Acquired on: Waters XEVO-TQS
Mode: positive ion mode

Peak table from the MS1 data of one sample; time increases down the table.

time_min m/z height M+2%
8.24 247.244 7.1e6 -
8.24 246.796 6.8e6 -
8.24 246.668 6.5e6 -
8.24 329.186 6.5e6 -
8.24 328.994 6.0e6 -
8.24 328.738 5.9e6 -
8.24 328.546 5.5e6 -
8.24 247.180 5.4e6 -
8.24 246.604 5.2e6 -
8.24 332.835 4.3e6 -
8.24 246.476 4.2e6 -
8.24 332.963 4.1e6 -
8.24 333.091 3.9e6 -
8.24 332.707 3.6e6 -
8.24 332.771 3.5e6 -
8.24 368.684 3.3e6 -
8.24 304.476 3.2e6 -
8.24 358.890 3.1e6 -
8.24 359.018 2.9e6 -
8.24 359.274 2.9e6 -
8.24 305.052 2.8e6 -
8.30 304.732 1.2e6 -
8.40 359.978 3.2e6 -
8.40 201.086 2.4e6 -
8.46 194.107 2.3e6 -
8.46 182.648 1.8e6 -
8.46 305.180 1.5e6 -
8.51 358.825 2.2e6 -
8.51 304.924 1.9e6 -
8.51 304.796 1.6e6 -
8.56 361.258 2.3e6 -
8.56 359.146 1.6e6 -
8.56 360.746 1.6e6 -
8.56 247.372 1.2e6 -
8.56 333.859 1.0e6 -
8.61 182.135 2.4e6 -
8.67 157.935 1.7e6 -
8.67 166.322 1.4e6 -
8.67 162.033 1.3e6 -
8.67 118.817 1.0e6 -
